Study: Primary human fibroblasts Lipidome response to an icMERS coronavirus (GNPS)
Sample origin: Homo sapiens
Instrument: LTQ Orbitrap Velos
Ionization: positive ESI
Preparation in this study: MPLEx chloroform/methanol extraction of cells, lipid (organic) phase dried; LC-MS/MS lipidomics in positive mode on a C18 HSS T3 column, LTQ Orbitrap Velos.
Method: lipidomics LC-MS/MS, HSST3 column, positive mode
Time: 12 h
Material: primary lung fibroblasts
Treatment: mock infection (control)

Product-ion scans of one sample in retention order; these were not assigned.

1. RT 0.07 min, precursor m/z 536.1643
149.0449, 48; 167.0555, 16; 221.0843, 10; 223.0634, 11; 225.0429, 4; 239.0948, 6; 281.0512, 57; 299.0619, 100; 326.9656, 4; 341.0178, 8; 344.9764, 21; 359.0286, 16; 415.0366, 45

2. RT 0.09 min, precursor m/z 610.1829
149.0449, 17; 167.0554, 4; 221.0842, 24; 239.0948, 16; 281.0512, 11; 285.0096, 29; 299.0618, 21; 344.9764, 5; 355.0699, 100; 400.9849, 11; 415.0366, 11; 418.9953, 7

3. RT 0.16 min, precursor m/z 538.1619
149.0450, 98; 150.0437, 14; 151.0418, 28; 167.0556, 34; 221.0842, 12; 223.0689, 10; 223.0759, 10; 225.0439, 11; 281.0515, 48; 282.0517, 24; 283.0486, 55; 299.0621, 87; 300.0626, 36; 301.0592, 100; 328.9634, 9; 344.9763, 18; 345.9763, 15; 346.9745, 45; 359.0298, 8; 361.0265, 21; 417.0352, 26; 419.8529, 17

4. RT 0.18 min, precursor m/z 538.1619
281.0483, 8; 282.0584, 4; 283.0486, 12; 505.1507, 39; 520.0462, 3; 521.1801, 100

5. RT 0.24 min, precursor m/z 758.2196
149.0450, 48; 167.0556, 14; 221.0844, 29; 225.0431, 28; 239.0952, 24; 281.0514, 55; 285.0103, 10; 295.1054, 4; 299.0621, 100; 341.0182, 32; 344.9760, 12; 355.0701, 55; 359.0291, 72; 415.0372, 58; 429.0897, 33; 475.0016, 7; 503.1066, 12

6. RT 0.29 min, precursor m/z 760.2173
149.0450, 72; 167.0558, 22; 221.0841, 41; 225.0433, 34; 239.0948, 31; 281.0512, 52; 282.0511, 18; 283.0486, 26; 299.0619, 100; 300.0619, 34; 301.0596, 47; 341.0185, 22; 343.0161, 17; 355.0698, 43; 357.0674, 33; 359.0289, 42; 360.0291, 25; 361.0263, 38; 415.0354, 31; 416.0386, 19; 417.0356, 53; 431.0869, 26

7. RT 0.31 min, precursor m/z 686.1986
149.0448, 74; 167.0553, 25; 221.0840, 43; 225.0427, 55; 226.0440, 15; 227.0393, 17; 239.0945, 31; 285.0092, 44; 286.0106, 13; 287.0069, 24; 299.0610, 24; 301.0583, 14; 341.0169, 37; 342.0171, 17; 343.0162, 35; 355.0691, 26; 357.0676, 20; 359.0287, 99; 360.0292, 49; 361.0259, 100; 402.9818, 13; 420.9942, 15

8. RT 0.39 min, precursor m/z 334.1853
97.1329, 42; 99.0887, 18; 101.1072, 24; 109.1440, 33; 113.0568, 40; 115.0528, 28; 123.0885, 27; 141.1402, 16; 144.9922, 14; 155.1664, 32; 167.0798, 17; 169.0838, 27; 171.1048, 50; 201.1535, 19; 204.1991, 21; 236.2795, 16; 257.1936, 25; 271.2045, 27; 289.2278, 18; 299.3528, 32; 316.3549, 90; 317.2241, 100

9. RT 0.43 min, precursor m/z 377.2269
154.9656, 9; 162.1882, 5; 173.0876, 6; 179.2080, 11; 200.2352, 5; 245.2842, 6; 247.2516, 6; 261.1685, 17; 266.9793, 8; 289.3100, 7; 300.2212, 8; 317.1964, 19; 319.1707, 16; 323.9029, 6; 325.3290, 5; 332.2441, 8; 333.0446, 13; 341.2943, 8; 342.1317, 5; 349.2810, 5; 359.2557, 100; 360.2348, 25

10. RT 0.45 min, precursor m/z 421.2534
153.0602, 5; 155.0715, 12; 267.3116, 10; 274.9901, 6; 280.9226, 6; 309.2796, 5; 319.0384, 5; 322.3175, 5; 323.0317, 12; 333.2640, 14; 339.0342, 6; 357.3076, 7; 360.9818, 15; 363.3596, 8; 368.2931, 8; 375.3246, 6; 377.1702, 20; 380.8875, 7; 386.1861, 13; 403.2207, 100; 404.2169, 21; 405.0793, 6

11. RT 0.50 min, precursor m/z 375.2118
123.0931, 9; 245.0459, 18; 255.1826, 12; 263.0826, 17; 267.0788, 11; 277.8508, 9; 298.2302, 9; 301.0789, 18; 312.1242, 18; 313.3821, 11; 314.0648, 12; 314.9953, 15; 317.1927, 22; 328.9809, 13; 330.2868, 15; 331.0820, 11; 332.0350, 16; 333.2328, 9; 333.9107, 9; 334.8443, 10; 357.1895, 100; 358.2032, 66

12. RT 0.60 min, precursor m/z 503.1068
221.1497, 12; 222.0080, 3; 239.2766, 5; 259.2867, 4; 281.0648, 100; 299.1640, 7; 341.1854, 11; 363.1413, 3; 373.2287, 4; 387.1491, 3; 405.0923, 4; 413.1347, 5; 415.1655, 42; 423.3040, 4; 427.0857, 4; 443.1738, 7; 459.1281, 5; 467.3321, 8; 468.2905, 7; 472.2173, 5; 485.1692, 31; 486.2195, 14

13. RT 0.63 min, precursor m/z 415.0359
99.1264, 10; 209.1802, 21; 211.2654, 14; 255.0588, 12; 256.0052, 17; 265.1505, 10; 270.2511, 14; 283.1311, 17; 311.2888, 12; 325.0348, 19; 327.0385, 42; 329.0468, 11; 341.3042, 16; 355.1626, 44; 369.3158, 14; 370.3976, 13; 371.2198, 39; 393.2516, 29; 396.4348, 36; 397.2754, 100; 398.1539, 40; 406.4704, 19

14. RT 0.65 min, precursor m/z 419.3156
127.0702, 61; 149.0754, 10; 213.0719, 5; 219.0927, 6; 221.0804, 7; 275.0768, 100; 287.1201, 10; 293.1736, 46; 298.2114, 9; 301.3402, 6; 320.1540, 7; 331.2394, 6; 343.3876, 6; 345.1574, 6; 358.9667, 31; 362.0837, 9; 375.2145, 8; 376.2551, 6; 383.1712, 10; 401.2309, 80; 402.1477, 54; 402.9951, 7

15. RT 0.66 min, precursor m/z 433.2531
98.9843, 100; 208.9530, 25; 210.9499, 35; 212.9466, 3; 320.9191, 7; 322.9160, 6

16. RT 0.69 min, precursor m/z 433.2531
208.9807, 12; 210.9553, 11; 289.1259, 4; 307.3476, 3; 319.0477, 10; 320.0978, 5; 320.9178, 100; 322.0141, 8; 322.9710, 69; 344.0624, 4; 345.0482, 4; 372.6713, 4; 375.3355, 4; 397.0040, 5; 415.2702, 15; 416.2994, 16; 433.2492, 9

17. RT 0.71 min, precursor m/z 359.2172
197.1848, 13; 247.2563, 14; 255.1106, 18; 261.0502, 18; 268.2658, 13; 271.2084, 27; 279.2916, 11; 281.3134, 9; 285.2073, 30; 286.9943, 10; 299.1540, 48; 300.1614, 19; 301.0405, 17; 312.9740, 15; 314.0400, 14; 315.0471, 27; 317.2044, 13; 318.2768, 16; 324.3786, 16; 331.3422, 11; 341.1518, 80; 342.2266, 100

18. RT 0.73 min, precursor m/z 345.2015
181.0781, 15; 197.1417, 17; 213.2542, 16; 219.1754, 9; 241.2746, 9; 245.2580, 16; 255.3230, 11; 271.1205, 47; 282.1973, 10; 285.0603, 26; 287.0371, 27; 297.0320, 11; 299.2900, 16; 300.1451, 18; 307.0839, 11; 309.1307, 15; 318.1667, 10; 327.1974, 100; 328.1768, 69; 328.9749, 13; 329.9106, 10; 333.2142, 10

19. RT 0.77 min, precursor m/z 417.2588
197.1856, 9; 239.2684, 9; 247.2417, 10; 279.3022, 9; 285.2833, 17; 307.7690, 8; 311.3681, 11; 318.9639, 14; 329.2665, 22; 354.3046, 14; 357.2239, 49; 358.0520, 9; 359.2191, 9; 371.2403, 15; 372.1873, 10; 373.1380, 31; 381.4279, 16; 389.1557, 8; 399.3047, 100; 400.2048, 59; 409.3250, 8; 410.7831, 12

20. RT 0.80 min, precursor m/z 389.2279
183.1667, 7; 249.8611, 5; 252.9840, 6; 259.2447, 6; 286.9370, 7; 291.2205, 6; 295.1990, 6; 308.2941, 8; 310.3404, 5; 326.7227, 12; 329.1132, 15; 331.2390, 13; 332.0996, 11; 335.3677, 5; 345.1598, 17; 346.1307, 5; 347.0663, 8; 353.2646, 5; 354.3165, 18; 361.3916, 6; 371.2231, 100; 372.3232, 67

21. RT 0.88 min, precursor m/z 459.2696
197.1166, 13; 269.1570, 21; 275.1267, 11; 321.7193, 11; 326.2337, 11; 329.2257, 17; 361.2026, 11; 369.2209, 11; 371.4196, 32; 383.2155, 10; 385.3370, 11; 396.2552, 20; 399.1691, 37; 401.1684, 24; 403.3705, 42; 414.8527, 22; 421.1654, 12; 423.3296, 13; 428.7618, 10; 441.1316, 100; 442.1809, 63; 452.2858, 10

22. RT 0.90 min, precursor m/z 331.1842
161.1384, 8; 177.0256, 6; 197.1800, 6; 203.1189, 6; 213.1943, 5; 243.1348, 5; 249.1829, 10; 250.2429, 9; 253.0196, 42; 255.1426, 36; 255.7760, 7; 257.1695, 8; 269.2050, 8; 271.1473, 22; 287.1540, 10; 289.3293, 9; 295.2540, 8; 296.2955, 7; 297.3708, 8; 313.1455, 100; 314.2126, 36; 318.6922, 7

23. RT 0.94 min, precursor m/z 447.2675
141.0908, 7; 289.2414, 13; 307.3113, 11; 387.2299, 9; 403.2014, 5; 429.2460, 12; 430.2119, 5; 431.1448, 100; 447.2652, 7

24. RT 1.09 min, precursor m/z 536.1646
149.0450, 48; 167.0555, 15; 221.0842, 11; 223.0636, 10; 225.0429, 4; 239.0948, 6; 281.0513, 57; 299.0619, 100; 326.9660, 4; 341.0180, 9; 344.9765, 20; 359.0287, 17; 415.0367, 44

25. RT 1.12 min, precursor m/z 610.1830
149.0450, 15; 167.0555, 5; 221.0843, 24; 239.0950, 16; 281.0514, 11; 285.0099, 28; 299.0619, 21; 344.9767, 5; 355.0702, 100; 400.9851, 11; 415.0369, 9; 418.9956, 8

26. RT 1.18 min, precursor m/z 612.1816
149.0449, 67; 151.0418, 17; 167.0553, 24; 221.0845, 66; 222.0850, 19; 223.0808, 25; 239.0949, 41; 241.0912, 20; 281.0519, 25; 283.0488, 21; 285.0098, 100; 286.0099, 42; 287.0069, 82; 299.0619, 46; 300.0622, 17; 301.0594, 42; 346.9745, 15; 355.0698, 58; 356.0707, 39; 357.0679, 87; 402.9836, 30; 420.9932, 25

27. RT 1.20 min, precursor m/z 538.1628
149.0450, 78; 150.0437, 10; 151.0417, 19; 167.0555, 25; 221.0844, 10; 223.0647, 14; 239.0954, 8; 281.0513, 48; 282.0517, 19; 283.0485, 51; 299.0620, 84; 300.0625, 38; 301.0591, 100; 343.0155, 9; 344.9762, 11; 345.9767, 10; 346.9742, 29; 359.0296, 8; 361.0263, 23; 415.0364, 10; 416.0372, 15; 417.0351, 75

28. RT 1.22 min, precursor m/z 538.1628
281.0999, 6; 282.0811, 4; 283.0897, 10; 505.1464, 35; 521.1771, 100

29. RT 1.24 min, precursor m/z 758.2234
149.0448, 60; 167.0555, 16; 221.0842, 30; 225.0428, 33; 239.0950, 23; 281.0511, 53; 285.0098, 13; 299.0618, 100; 341.0178, 31; 344.9758, 20; 355.0701, 43; 359.0285, 70; 400.9831, 3; 415.0366, 46; 429.0891, 16; 475.0014, 6; 503.1035, 5

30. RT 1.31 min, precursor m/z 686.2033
149.0447, 47; 167.0556, 13; 221.0845, 44; 225.0428, 49; 227.0398, 14; 239.0947, 33; 285.0105, 22; 287.0072, 15; 299.0618, 18; 341.0174, 39; 342.0180, 20; 343.0158, 46; 355.0703, 46; 356.0693, 20; 357.0672, 61; 359.0286, 90; 360.0289, 52; 361.0259, 100; 420.9907, 12; 429.0894, 14; 430.0888, 16; 431.0872, 44

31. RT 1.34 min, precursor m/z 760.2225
149.0450, 100; 167.0554, 31; 221.0839, 41; 225.0428, 37; 239.0953, 23; 281.0511, 55; 282.0512, 18; 283.0471, 27; 299.0615, 94; 300.0608, 28; 301.0593, 44; 341.0174, 20; 343.0163, 23; 344.9779, 18; 355.0696, 24; 357.0648, 20; 359.0286, 55; 360.0295, 26; 361.0270, 38; 415.0366, 20; 416.0376, 18; 417.0343, 29

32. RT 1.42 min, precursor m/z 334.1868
97.0959, 29; 99.0840, 21; 101.0956, 14; 113.1000, 21; 115.1263, 14; 130.8771, 18; 139.1307, 11; 141.0230, 14; 155.1098, 21; 157.1552, 15; 169.1419, 14; 171.1347, 25; 204.0730, 13; 257.1761, 19; 260.0885, 16; 271.1463, 27; 289.2171, 16; 289.8651, 18; 299.2467, 16; 302.0114, 10; 316.2290, 80; 317.0963, 100

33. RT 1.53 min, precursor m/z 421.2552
123.0801, 8; 161.0490, 8; 231.1761, 16; 241.1459, 7; 243.2068, 9; 251.2732, 10; 276.1769, 10; 295.1604, 12; 300.3571, 9; 301.2331, 13; 303.2800, 9; 310.1837, 8; 330.9539, 8; 336.2921, 7; 340.3584, 8; 361.1205, 39; 363.1741, 28; 377.3241, 10; 386.3190, 14; 390.7449, 9; 403.2625, 100; 404.1855, 20

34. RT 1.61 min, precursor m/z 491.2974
237.2554, 17; 283.2734, 14; 341.3219, 12; 361.2170, 31; 377.0151, 12; 378.3891, 12; 379.3083, 20; 393.0724, 14; 403.1801, 26; 417.3166, 17; 428.4687, 15; 429.1137, 26; 431.3876, 32; 432.1905, 21; 433.2411, 18; 438.2758, 16; 447.0707, 46; 449.2751, 13; 456.3076, 26; 473.2899, 100; 474.0838, 36; 475.2138, 25

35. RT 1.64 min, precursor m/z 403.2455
205.2393, 12; 211.0833, 16; 271.1773, 23; 272.1908, 12; 275.1953, 27; 277.2156, 12; 283.2583, 12; 298.2302, 11; 303.1685, 11; 315.1855, 11; 325.2052, 11; 329.2755, 21; 343.1424, 54; 343.9753, 12; 357.3015, 14; 359.0884, 34; 361.1448, 12; 367.3658, 16; 368.2505, 24; 384.7213, 47; 385.4043, 100; 386.2195, 67

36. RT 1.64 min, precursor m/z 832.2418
109.9595, 5; 126.1435, 5; 149.0448, 43; 167.0572, 10; 221.0840, 42; 225.0412, 20; 239.0947, 24; 266.9975, 6; 281.0514, 31; 285.0099, 40; 299.0615, 52; 341.0162, 9; 344.9777, 11; 355.0695, 100; 359.0283, 23; 399.2900, 5; 400.9878, 7; 415.0380, 18; 610.1428, 5; 742.9288, 5; 756.1183, 5; 825.9281, 5

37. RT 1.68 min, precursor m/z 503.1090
221.1273, 9; 223.1644, 4; 259.1720, 5; 277.0200, 3; 281.0431, 100; 299.0708, 5; 341.0742, 10; 359.1361, 5; 387.4652, 4; 397.0130, 3; 414.0128, 5; 415.2118, 26; 418.3578, 4; 427.4650, 6; 443.1276, 7; 453.6998, 3; 458.4206, 5; 468.3976, 4; 472.4768, 4; 485.1371, 50; 486.2188, 13

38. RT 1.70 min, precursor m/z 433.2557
98.9843, 100; 208.9530, 27; 210.9499, 35; 212.9472, 4; 320.9191, 7; 322.9157, 5

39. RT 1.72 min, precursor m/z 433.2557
208.9236, 7; 210.9055, 11; 213.0196, 3; 318.9443, 13; 320.9768, 100; 321.8625, 8; 323.0020, 66; 345.0293, 5; 359.1735, 4; 373.0045, 6; 389.1833, 3; 415.2426, 14; 416.2114, 6

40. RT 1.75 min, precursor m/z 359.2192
206.1181, 9; 211.1921, 12; 227.0966, 10; 231.1618, 11; 243.1772, 8; 255.2362, 12; 271.1491, 13; 281.1268, 8; 285.2377, 20; 299.1464, 47; 300.1583, 10; 301.0905, 18; 311.3697, 8; 313.3036, 20; 314.2396, 8; 315.2023, 27; 323.2321, 20; 324.1686, 15; 330.9019, 8; 341.1549, 100; 342.2701, 57; 343.2487, 8

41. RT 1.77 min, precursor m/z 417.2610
195.1635, 7; 211.1338, 10; 263.2437, 7; 277.2554, 7; 299.1889, 9; 305.0393, 10; 313.3243, 17; 315.1564, 7; 329.2583, 19; 331.1200, 8; 343.3037, 25; 357.1331, 38; 358.1072, 10; 359.1177, 10; 364.2786, 15; 372.7554, 23; 373.9923, 15; 381.2856, 8; 399.2664, 100; 400.1747, 33; 401.1161, 9; 411.3525, 11

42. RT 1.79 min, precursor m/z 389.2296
155.1851, 6; 195.2116, 6; 215.1943, 10; 259.1852, 12; 277.1224, 14; 279.2539, 6; 287.0890, 6; 303.1898, 6; 304.1910, 9; 327.0650, 12; 329.1414, 34; 332.0437, 6; 333.3941, 9; 343.1263, 7; 344.1801, 11; 345.1147, 11; 347.1174, 8; 354.3044, 19; 355.6890, 8; 360.3725, 6; 371.3102, 69; 372.2706, 100

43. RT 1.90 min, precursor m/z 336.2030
123.0374, 13; 190.8343, 13; 206.2114, 9; 238.9099, 9; 243.0321, 11; 246.1178, 12; 248.2725, 10; 251.1924, 12; 254.1021, 10; 259.2171, 14; 263.0197, 15; 274.1329, 13; 276.0032, 14; 285.2003, 9; 291.0900, 9; 292.3345, 9; 293.2176, 14; 294.9983, 15; 301.1545, 31; 308.1306, 14; 318.2189, 83; 319.0773, 100

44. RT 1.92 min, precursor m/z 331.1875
107.1428, 10; 137.0968, 6; 199.0922, 6; 217.0711, 13; 219.1351, 19; 219.9291, 6; 229.0575, 6; 252.9731, 100; 255.0580, 50; 269.3256, 17; 271.0510, 24; 273.2623, 13; 275.1699, 10; 284.1290, 7; 285.2473, 16; 286.3076, 26; 286.9527, 16; 289.1961, 17; 295.1527, 19; 296.2263, 11; 299.1801, 9; 313.2076, 100

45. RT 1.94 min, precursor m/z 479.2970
123.0852, 10; 139.1741, 11; 195.0975, 7; 277.9656, 6; 289.0909, 8; 293.1739, 7; 299.2627, 6; 318.1323, 11; 333.3141, 8; 372.1879, 12; 397.8497, 9; 417.0406, 15; 419.2236, 25; 420.1896, 20; 421.1987, 26; 434.3649, 6; 435.3014, 20; 436.2232, 21; 443.7090, 10; 461.2729, 100; 462.2223, 35; 469.6987, 6

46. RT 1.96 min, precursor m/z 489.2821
253.2557, 12; 267.2949, 10; 283.2258, 12; 305.1895, 11; 311.1749, 10; 313.1415, 15; 327.3311, 29; 328.3532, 50; 359.2892, 15; 396.6882, 12; 401.1265, 24; 402.2458, 12; 408.8076, 10; 427.3712, 17; 429.5281, 39; 431.3454, 20; 443.3546, 9; 444.9372, 32; 454.2815, 22; 471.1882, 100; 472.2300, 31; 481.0766, 10

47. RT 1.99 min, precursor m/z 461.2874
190.1945, 9; 255.2412, 14; 303.2476, 6; 313.3463, 10; 327.2180, 8; 328.9873, 13; 331.1796, 7; 365.1129, 10; 371.2294, 14; 371.9931, 6; 373.1642, 9; 387.2863, 18; 388.8727, 7; 398.3000, 11; 401.2008, 31; 402.3446, 7; 405.2923, 13; 415.1558, 7; 425.1651, 13; 443.2726, 100; 444.2141, 36; 445.2119, 8

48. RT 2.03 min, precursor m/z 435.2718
193.2072, 4; 210.9020, 5; 233.0575, 4; 321.0031, 37; 322.0334, 6; 322.9133, 100; 323.9850, 5; 324.8847, 48; 329.0432, 4; 346.3698, 4; 355.9724, 3; 361.2787, 6; 373.1660, 8; 375.0650, 20; 377.2635, 8; 381.0766, 3; 390.3365, 5; 391.1261, 5; 391.8100, 3; 399.1201, 4; 417.2213, 44; 418.3083, 13

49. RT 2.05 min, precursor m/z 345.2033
115.0493, 6; 123.1007, 10; 139.1090, 11; 179.1000, 14; 180.9377, 6; 191.0391, 9; 195.2412, 10; 199.1952, 7; 211.0992, 18; 215.2009, 6; 227.1546, 12; 239.2764, 11; 249.2101, 10; 271.1214, 47; 282.3077, 15; 285.1402, 29; 286.8590, 15; 301.0775, 10; 303.1287, 8; 304.0291, 22; 327.1124, 100; 328.1563, 82

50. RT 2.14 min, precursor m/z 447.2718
288.3079, 4; 289.1972, 11; 307.1956, 11; 343.1165, 5; 386.9362, 9; 402.2795, 3; 403.0683, 5; 429.3487, 10; 430.3052, 15; 431.1340, 100

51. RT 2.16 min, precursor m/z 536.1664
149.0449, 49; 167.0554, 15; 221.0842, 10; 223.0635, 10; 225.0430, 3; 239.0948, 7; 281.0513, 58; 299.0619, 100; 326.9656, 4; 341.0178, 8; 344.9765, 21; 359.0287, 16; 415.0367, 45

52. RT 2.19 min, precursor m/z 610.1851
149.0450, 16; 167.0556, 5; 221.0842, 24; 225.0429, 3; 239.0949, 16; 266.9988, 3; 281.0513, 12; 285.0098, 28; 299.0619, 22; 344.9766, 5; 355.0701, 100; 400.9850, 10; 415.0368, 10; 418.9956, 7

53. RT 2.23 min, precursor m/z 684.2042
149.0449, 26; 167.0554, 8; 221.0841, 30; 223.0634, 5; 225.0429, 27; 239.0946, 19; 281.0515, 11; 285.0097, 20; 299.0616, 17; 341.0178, 47; 355.0699, 58; 359.0286, 100; 400.9850, 10; 418.9950, 6; 429.0887, 35; 475.0035, 5

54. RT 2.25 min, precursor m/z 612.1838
149.0449, 73; 151.0417, 14; 167.0553, 22; 221.0841, 65; 222.0846, 16; 223.0804, 26; 239.0947, 38; 241.0916, 13; 281.0513, 25; 283.0491, 17; 285.0097, 91; 286.0097, 38; 287.0066, 66; 299.0615, 48; 300.0622, 21; 301.0593, 42; 346.9738, 15; 355.0699, 64; 356.0706, 37; 357.0673, 100; 402.9825, 31; 420.9935, 23

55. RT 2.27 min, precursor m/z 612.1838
269.0747, 3; 281.0773, 5; 283.1005, 7; 355.0941, 56; 356.1099, 39; 357.0942, 100; 371.1548, 3; 373.2542, 6; 579.1935, 10; 595.3077, 4

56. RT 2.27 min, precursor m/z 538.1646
149.0448, 77; 150.0437, 9; 151.0415, 17; 167.0553, 21; 221.0847, 9; 223.0653, 11; 239.0947, 7; 281.0511, 43; 282.0514, 19; 283.0484, 49; 299.0617, 84; 300.0624, 38; 301.0589, 100; 343.0151, 8; 344.9764, 9; 345.9756, 9; 346.9743, 25; 359.0287, 7; 361.0263, 22; 415.0349, 9; 416.0363, 11; 417.0345, 72

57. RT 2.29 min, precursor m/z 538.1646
281.1457, 8; 282.1526, 4; 283.0570, 11; 505.1823, 33; 521.1616, 100

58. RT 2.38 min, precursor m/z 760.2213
149.0449, 65; 167.0557, 20; 221.0844, 44; 225.0425, 28; 239.0952, 22; 281.0514, 50; 282.0517, 19; 283.0480, 34; 299.0622, 100; 300.0620, 35; 301.0589, 54; 341.0185, 24; 355.0699, 34; 357.0685, 31; 359.0294, 50; 360.0305, 18; 361.0251, 43; 415.0358, 26; 416.0362, 25; 417.0350, 52; 429.0889, 18; 431.0894, 21

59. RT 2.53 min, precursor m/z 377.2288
109.0537, 4; 148.9420, 4; 158.0178, 4; 158.9603, 5; 205.2289, 4; 231.1562, 5; 247.0150, 7; 257.0499, 4; 261.2484, 8; 277.1699, 5; 278.9250, 12; 293.1384, 6; 317.2732, 7; 333.1616, 8; 341.2701, 18; 342.1791, 16; 349.2649, 6; 359.0904, 100; 360.2095, 27; 361.1230, 5; 368.2059, 5; 368.8083, 6

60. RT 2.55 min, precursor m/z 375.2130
113.1167, 6; 141.0840, 8; 202.2380, 6; 225.1891, 9; 253.2205, 13; 264.9945, 10; 277.0694, 41; 289.1631, 13; 296.0823, 7; 312.2390, 15; 315.1603, 16; 322.2165, 7; 329.3576, 22; 330.2471, 15; 331.1758, 85; 333.3550, 26; 333.9645, 11; 340.0448, 18; 353.8176, 6; 357.1760, 100; 358.3207, 47; 359.2291, 7

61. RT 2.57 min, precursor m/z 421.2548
127.0676, 7; 155.0137, 10; 205.1008, 7; 269.1946, 9; 291.2211, 7; 301.1199, 15; 320.1436, 8; 323.1156, 25; 324.1702, 8; 347.3645, 7; 358.2015, 8; 359.8336, 8; 361.1392, 10; 375.2460, 9; 376.2115, 15; 377.2918, 21; 385.2950, 24; 386.3011, 15; 400.2816, 10; 403.2899, 100; 404.1993, 44; 412.7219, 29

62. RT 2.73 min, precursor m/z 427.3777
111.1066, 8; 129.1308, 11; 185.1201, 27; 203.1433, 6; 269.2133, 99; 287.3037, 19; 297.1689, 22; 309.1164, 6; 315.3109, 57; 363.2164, 7; 364.3964, 5; 367.3832, 9; 369.1978, 39; 381.3911, 14; 382.3020, 11; 383.3768, 6; 391.2939, 14; 395.2561, 27; 396.1360, 5; 409.2904, 100; 410.2561, 35; 419.0343, 17

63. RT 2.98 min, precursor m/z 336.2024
97.0874, 9; 99.1368, 9; 111.0853, 9; 113.0866, 6; 115.0064, 15; 123.0500, 17; 131.0555, 10; 141.1081, 7; 157.0032, 7; 169.1108, 21; 179.1806, 6; 201.1181, 8; 218.1633, 14; 243.1076, 8; 251.2918, 11; 273.2377, 6; 278.2716, 6; 291.2475, 8; 301.1942, 18; 304.2203, 6; 318.2828, 100; 319.2179, 81
